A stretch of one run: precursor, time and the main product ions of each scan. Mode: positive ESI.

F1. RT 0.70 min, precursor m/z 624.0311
strong (>30%): 622.0287
medium (5-30%): 540.0076 558.0175
weak (<5%): 269.9368 290.9294 331.9550 351.9665 393.9677 413.9763 415.9732 455.9851 475.9895 477.9890 541.0030 624.0380

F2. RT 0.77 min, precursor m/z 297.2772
strong (>30%): 108.0703 185.0810 186.0895 204.0343 221.0573
medium (5-30%): 47.0080 93.0673 107.0619 108.0440 111.0836 114.9485 150.0033 153.8942 159.0083 160.9819 172.9229 184.0688 198.0025 205.9772 213.1245 219.0448 256.8546

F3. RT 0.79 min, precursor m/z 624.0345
strong (>30%): 622.0291
medium (5-30%): 475.9952 477.9919 540.0063 558.0176
weak (<5%): 221.0589 223.0602 243.0401 267.9394 290.9303 331.9538 353.9540 393.9691 395.9738 455.9857 457.9887 496.0107 541.0086 624.0253

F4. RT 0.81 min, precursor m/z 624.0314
strong (>30%): 622.0300
medium (5-30%): 243.0417 477.9872 540.0035 558.0151
weak (<5%): 125.9907 223.0596 292.9275 331.9536 351.9579 353.9552 393.9693 413.9748 415.9738 455.9876 457.9754 475.9907 541.0082 624.0308

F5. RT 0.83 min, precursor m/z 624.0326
strong (>30%): 622.0293
medium (5-30%): 243.0396 393.9684 477.9870 540.0049 558.0159
weak (<5%): 186.9643 221.0605 267.9346 289.9471 351.9595 413.9778 415.9773 455.9847 475.9948

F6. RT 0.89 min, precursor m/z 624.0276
strong (>30%): 622.0292
medium (5-30%): 475.9915 477.9887 540.0041
weak (<5%): 287.9438 289.9445 291.9394 331.9509 393.9717 455.9866 558.0167

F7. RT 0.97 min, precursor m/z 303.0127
strong (>30%): 108.0694 185.0821 186.0903 221.0576 223.0552
medium (5-30%): 100.9935 107.0616 159.0760 168.0570 169.0641 170.0706 187.0924 188.0948 204.0319 206.0271 219.0412 222.0597 224.0613
weak (<5%): 53.9432 146.0719 149.0723 163.1557

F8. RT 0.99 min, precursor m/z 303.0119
strong (>30%): 185.0807 186.0897
medium (5-30%): 107.0610 108.0688 169.0640 170.0694 187.0918 204.0313 219.0440 221.0579 222.0611 223.0548
weak (<5%): 93.0577 116.9625 125.1606 130.0441 158.0691 159.0748 160.0930 184.0796 206.0342 224.0612

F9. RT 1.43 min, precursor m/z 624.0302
strong (>30%): 622.0292
medium (5-30%): 477.9899 540.0064 558.0177
weak (<5%): 391.9807 393.9752 413.9740 455.9865 457.9935 475.9992 541.0072 622.1168

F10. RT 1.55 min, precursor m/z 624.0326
strong (>30%): 622.0291
medium (5-30%): 393.9719 475.9893 477.9913 540.0067
weak (<5%): 269.9396 331.9498 413.9747 415.9721 455.9851 478.9868 541.0072 558.0129 622.1270 624.0344

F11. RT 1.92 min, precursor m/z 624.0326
strong (>30%): 622.0294
medium (5-30%): 477.9890 540.0046
weak (<5%): 289.9407 331.9510 351.9622 391.9678 413.9755 415.9777 455.9862 475.9925 558.0170 624.0273

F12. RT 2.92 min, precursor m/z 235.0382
strong (>30%): 170.0732 205.0392 206.0418
medium (5-30%): 134.0732 134.9423 142.0599 143.0617 150.0615 152.9460 153.0473 154.0271 161.0649 167.9121 169.9334 183.9134 183.9997 186.9346 196.9308 204.0278 207.0330 208.0403 217.1534

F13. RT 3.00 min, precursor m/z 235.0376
strong (>30%): 205.0403 207.0370
medium (5-30%): 101.0096 132.8999 142.0629 143.0598 153.0415 154.0768 170.0704 170.9566 171.0696 176.9004 178.0338 179.0696 190.1085 193.9123 203.9255 204.0293 206.0436 208.9692 229.9922 232.1072

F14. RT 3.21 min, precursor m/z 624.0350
strong (>30%): 622.0301
medium (5-30%): 413.9743 477.9921 540.0051
weak (<5%): 331.9583 351.9635 393.9710 415.9647 455.9878 475.9907 540.9999 558.0145 624.0319

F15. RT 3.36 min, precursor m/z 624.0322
strong (>30%): 622.0291
medium (5-30%): 475.9926 477.9917 540.0039 558.0176
weak (<5%): 309.9488 331.9518 393.9720 413.9790 415.9735 455.9848 478.9903 541.0023 624.0341

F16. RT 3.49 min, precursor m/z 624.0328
strong (>30%): 622.0286
medium (5-30%): 393.9690 455.9922 475.9963 477.9909 540.0061
weak (<5%): 167.9998 331.9480 351.9533 373.9634 413.9745 415.9722 478.9877 541.0099 558.0176 622.1534 622.1727 624.0350

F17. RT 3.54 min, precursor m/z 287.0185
strong (>30%): 108.0456 156.0115
medium (5-30%): 92.0507 93.0524 109.0491 130.0164 132.0158 157.0130 158.0101 184.0719
weak (<5%): 107.9799 110.0544 110.1033 112.9920 118.9920 131.0216 137.0752 169.0191 171.0434 175.0203 185.9057 199.0695

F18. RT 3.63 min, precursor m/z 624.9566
strong (>30%): 622.0328 623.0325
medium (5-30%): 337.2708 393.9674 413.9762 455.9911 476.0004 477.9907 540.0056 541.0135 558.0211
weak (<5%): 106.0512 125.9886 246.9222 285.0171 331.9526 340.9720 344.1225 415.9685 485.9496 622.1158 622.1777

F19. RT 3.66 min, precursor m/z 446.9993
strong (>30%): 156.0109 285.0215 358.9881 360.9870
medium (5-30%): 108.0478 109.0469 121.0324 130.0176 157.0517 287.0190 322.9681 323.9723 324.9660 340.9794 342.9733 343.0133 359.9931 362.0154 362.9804 376.9944 378.9981 381.0561

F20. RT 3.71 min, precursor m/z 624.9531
strong (>30%): 622.0287 623.0306
medium (5-30%): 393.9723 413.9769 455.9856 477.9869 540.0055 541.0159
weak (<5%): 140.0173 248.9896 331.9550 333.9525 351.9647 352.8234 352.9482 360.9846 398.9727 414.9769 415.9746 475.9931 496.0023 558.0140

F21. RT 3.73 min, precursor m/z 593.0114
strong (>30%): 307.0031 308.9991
medium (5-30%): 91.0591 119.0550 160.9895 219.0472 261.0352 282.9591 285.0091 289.8416 308.0083 309.0360 309.9960 321.0238 327.0278 342.3215 381.0095 386.8322 420.1043 464.4092 470.2619 529.7375

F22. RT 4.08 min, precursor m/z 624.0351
strong (>30%): 622.0295
medium (5-30%): 477.9870 540.0065 558.0164
weak (<5%): 185.9519 267.9456 269.9410 309.9477 331.9553 331.9987 349.9693 351.9623 393.9695 395.9697 413.9732 415.9763 455.9893 475.9921 478.9802 541.0101 541.0185 624.0306

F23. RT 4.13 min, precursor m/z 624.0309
strong (>30%): 622.0288
medium (5-30%): 393.9714 455.9826 475.9897 477.9924 540.0038 541.0089
weak (<5%): 246.9200 329.9569 331.9544 351.9552 352.9464 353.9555 360.2512 413.9725 415.9676 456.9985 542.0139 558.0167 622.1381 624.0364

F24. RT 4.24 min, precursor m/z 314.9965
strong (>30%): 205.0402
medium (5-30%): 136.9729 139.0113 143.9979 161.0022 170.0694 178.9420 189.0712 198.7921 204.0303 204.1016 206.0428 207.0340 213.0317 238.0010 239.0252 247.2395 247.9245 263.9046 284.9944 286.0045 286.9925

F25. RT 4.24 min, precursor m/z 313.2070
strong (>30%): 205.0410
medium (5-30%): 108.0151 115.0082 128.0256 134.9694 135.1207 141.0004 176.9639 179.0191 187.0241 193.1435 195.9521 206.0404 227.0624 229.0135 235.0509 247.1176 252.9069 265.2464 267.0085 285.0024 285.9966

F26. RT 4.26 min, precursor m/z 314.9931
strong (>30%): 205.0404
medium (5-30%): 131.0867 143.0592 158.9657 159.0685 170.0718 176.9453 183.0612 203.0558 205.0966 206.0450 207.0365 208.0392 232.9832 233.8882 235.0379 237.0327 268.9399 278.8954 284.9969 286.0046 286.9894

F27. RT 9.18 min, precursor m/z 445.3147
strong (>30%): 445.3131
medium (5-30%): 139.0324 147.0696 160.9996 165.0808 176.0396 191.0799 191.8831 199.0724 203.0210 246.9177 286.8679 307.0891 310.1761 311.2062 315.1072 331.2104 355.1348 360.2560 397.3728 404.0376 419.1597

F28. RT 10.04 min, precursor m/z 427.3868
strong (>30%): 324.3250
medium (5-30%): 173.9962 180.0043 184.0188 188.1211 204.8916 224.1393 258.9380 274.1050 290.8846 295.1856 295.9203 321.2219 325.2184 325.3297 340.2099 355.1121 357.2128 359.8248 369.8365 382.8428 419.8963

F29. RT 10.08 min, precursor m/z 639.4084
strong (>30%): 639.4114
medium (5-30%): 120.9842 158.9680 279.0573 291.2440 293.2367 313.2782 327.2302 331.2213 335.2672 336.1328 339.2132 341.2314 349.9541 353.1257 365.1274 372.0952 434.3976 468.0613 500.0743 505.7802 521.3478

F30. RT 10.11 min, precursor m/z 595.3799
strong (>30%): 595.3797
medium (5-30%): 144.0815 199.0932 232.8832 254.0654 270.9028 300.2035 301.1448 302.1526 313.1381 314.2188 319.2289 325.1830 353.2048 411.0804 421.4706 476.1602 492.0884 507.1455 531.1663 553.2900 581.8336

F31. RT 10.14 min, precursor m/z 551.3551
strong (>30%): 551.3531
medium (5-30%): 90.0472 111.0373 140.1090 179.0882 195.9465 204.8946 214.1169 239.1707 275.0538 301.1316 311.2413 323.2429 339.2155 351.0933 408.2036 435.2312 453.2159 456.7945 497.1499 519.1178 543.2828

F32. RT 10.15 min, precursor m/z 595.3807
strong (>30%): 595.3807
medium (5-30%): 98.9782 166.0656 245.0596 260.0695 261.9803 271.0840 274.1315 302.1213 302.1490 317.1160 317.1968 327.2357 333.2180 336.2146 338.1016 339.3015 341.1604 371.1722 436.9788 443.1818 475.0069

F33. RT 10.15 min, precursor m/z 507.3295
strong (>30%): 507.3268
medium (5-30%): 125.0274 204.9885 205.9345 213.2435 214.1210 216.0889 230.1128 236.0790 293.0178 297.0226 301.1407 351.1008 354.2065 355.2113 369.9439 396.8143 405.0611 406.1820 420.7810 472.1216 504.7844

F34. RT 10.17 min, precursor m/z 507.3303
strong (>30%): 507.3290
medium (5-30%): 119.0030 158.0298 158.9657 166.0092 204.0135 211.0317 215.1403 227.1823 245.1032 283.0026 289.9093 293.2322 312.0519 317.0509 331.9964 335.1658 395.1728 460.1654 477.3926 500.9600 505.3295

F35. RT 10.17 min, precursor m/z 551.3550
strong (>30%): 551.3556
medium (5-30%): 126.1078 193.0800 217.2505 230.0796 235.0845 235.9355 251.0579 263.2172 301.1425 303.9969 305.7009 313.2153 327.2281 366.1002 380.7614 411.4269 422.4095 424.5120 426.8948 490.8499 548.8336

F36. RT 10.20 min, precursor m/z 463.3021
strong (>30%): 463.3013
medium (5-30%): 129.9762 141.9563 149.0277 161.0678 163.0313 186.9861 236.0943 240.0661 249.0117 254.0747 268.9237 280.9365 289.7672 291.2376 301.9071 303.0237 308.2258 323.2036 329.1521 343.8017 365.7997

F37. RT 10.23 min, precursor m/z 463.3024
strong (>30%): 463.3062
medium (5-30%): 95.0877 139.0792 149.0213 170.0025 175.1123 183.1434 184.0124 186.0954 196.0270 204.0758 252.0823 257.1954 258.9325 285.1667 303.8857 319.0322 341.2079 343.0683 350.0063 359.2409 423.1366

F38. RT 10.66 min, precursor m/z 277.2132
strong (>30%): 149.0228
medium (5-30%): 53.0766 105.0689 119.0875 121.0286 122.0382 123.1166 135.1158 143.9024 150.0268 156.8876 162.9196 171.8581 173.0459 181.1128 183.0705 184.9395 192.9108 214.9332 229.9016 247.9744 275.2087

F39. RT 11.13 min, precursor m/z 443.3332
strong (>30%): 443.3356
medium (5-30%): 142.0771 149.0190 149.9693 151.0178 173.9963 174.9967 175.0546 176.9295 186.9970 194.8295 199.0360 228.0129 246.9896 259.1663 269.8143 281.2031 347.2268 357.7882 358.1756 420.1004 440.2051

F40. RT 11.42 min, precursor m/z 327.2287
strong (>30%): 327.2310
medium (5-30%): 59.9715 91.0554 131.1119 144.0648 161.0957 165.1193 174.9075 179.0432 183.2030 193.0636 235.9030 240.8801 244.8980 259.7428 269.1130 269.1554 271.2433 277.8667 285.2813 309.0747 325.2241

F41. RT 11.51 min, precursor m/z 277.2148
strong (>30%): 149.0240
medium (5-30%): 69.9230 115.9682 119.0811 123.1180 134.0068 139.0770 145.0973 156.8925 159.1087 165.1295 177.1306 187.0514 188.9675 194.8741 204.0988 204.8805 213.9234 216.1884 219.0799 233.8995 250.7935

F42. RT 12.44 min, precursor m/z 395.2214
strong (>30%): 118.9698 142.9982 158.9953 160.9872 170.9961 173.0105 174.9907 176.9850 181.0513 184.9837 185.0111 189.0056 198.9990 313.1642
medium (5-30%): 155.0346 167.0388 177.0058 187.0242 199.0253 209.0840 331.1747 333.1690

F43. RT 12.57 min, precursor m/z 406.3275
strong (>30%): 184.0725 264.2672
medium (5-30%): 121.0257 125.0000 135.1207 161.0676 171.0329 178.1172 180.0923 183.0304 186.0737 191.1951 210.0709 229.1540 250.1751 265.2790 285.1867 346.1826 359.1312 359.2819 360.3229 361.3246

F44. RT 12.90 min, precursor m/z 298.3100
strong (>30%): 298.3103
medium (5-30%): 102.0930 110.1052 112.0472 115.9631 117.0720 117.9576 121.1022 137.1401 149.1375 156.0913 159.0744 175.1199 184.0697 204.8674 215.8907 217.8848 219.2085 244.9532 253.2510 257.2518 266.8669

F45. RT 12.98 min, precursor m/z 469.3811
strong (>30%): 469.3848
medium (5-30%): 127.0108 135.0856 142.0839 176.9847 181.0529 183.1003 187.0005 188.0119 190.9066 191.1016 203.0235 257.2175 264.1367 299.7897 336.9763 339.8651 351.9909 378.1316 399.1652 423.0178 467.3753

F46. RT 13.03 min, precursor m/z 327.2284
strong (>30%): 243.8840 327.2289
medium (5-30%): 98.9780 115.9800 117.9599 118.9659 140.9890 149.1328 167.1506 171.1056 187.1353 204.8554 204.8829 220.8652 222.8682 230.8616 232.8554 233.8951 249.8904 252.9142 266.2602 325.2139

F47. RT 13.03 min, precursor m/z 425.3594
strong (>30%): 189.0024 425.3589
medium (5-30%): 131.0034 146.8453 153.0177 157.0181 158.9907 159.0131 160.9868 167.1146 170.9913 173.0107 176.9847 187.0060 191.0000 205.0110 227.0321 234.0581 269.1058 282.1033 341.1916 363.9652

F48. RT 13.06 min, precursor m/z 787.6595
strong (>30%): 184.0730
medium (5-30%): 119.0440 125.0050 126.0070 141.9892 148.0052 170.1009 185.0771 241.0802 301.1336 340.2757 347.9823 361.1834 375.1074 429.1519 457.9587 504.2719 505.2829 506.2765 550.3846 564.9169 603.5306

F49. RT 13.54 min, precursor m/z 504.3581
strong (>30%): 291.1157 347.1748 403.2377
medium (5-30%): 107.0545 162.9956 174.0906 224.0292 235.0492 241.0309 253.8591 273.1054 290.9694 292.1187 303.2415 327.2325 337.2591 348.1867 364.9863 375.3193 393.3923 461.3337 501.3774

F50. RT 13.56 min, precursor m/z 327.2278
strong (>30%): 327.2301
medium (5-30%): 102.0930 107.0585 115.9624 123.1164 124.0837 135.0739 137.0703 139.1071 148.1004 158.9579 163.9078 167.1633 192.8749 203.8683 215.8898 220.8641 223.9427 229.0832 240.8750 284.2888 325.2148

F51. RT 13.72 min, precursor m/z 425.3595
strong (>30%): 425.3593
weak (<5%): 123.9958 132.9960 145.0180 148.9751 155.0205 159.0011 169.0526 172.0273 173.0133 173.1371 184.8825 185.0080 191.0000 201.0243 207.1769 328.8271 341.2040 341.2958 359.1953 414.9172 423.3159

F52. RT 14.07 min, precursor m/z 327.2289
strong (>30%): 212.8747 327.2271
medium (5-30%): 115.9641 116.9754 127.0736 137.0704 165.1189 186.1279 194.8681 211.8754 215.8882 217.8746 222.8655 235.8940 236.9193 249.0835 255.9026 259.2171 261.8955 265.2007 270.2843 325.2111

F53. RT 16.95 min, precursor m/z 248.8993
strong (>30%): 115.9598
medium (5-30%): 112.9687 113.9659 114.9889 115.9950 116.9561 122.9556 133.9690 134.9728 137.9632 150.9859 153.8053 156.8899 158.0346 162.9195 162.9982 163.0236 167.9509 185.8721 199.9426 216.9106 224.9290

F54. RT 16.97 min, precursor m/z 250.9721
strong (>30%): 115.9610
medium (5-30%): 55.0495 113.9646 114.9607 116.9615 117.9628 117.9967 128.0089 132.9754 133.9690 146.9249 152.9332 153.0003 161.0020 169.9247 180.9335 185.9253 200.8734 219.8833 227.9538 229.9495 236.8797

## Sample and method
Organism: Homo sapiens
Instrument: maXis
Sample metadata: blank or medium control
Study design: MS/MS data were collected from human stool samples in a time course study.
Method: maXis instrument, MS/MS
Material: stool
Dataset: Human Stool Study from Human Stool
Accession: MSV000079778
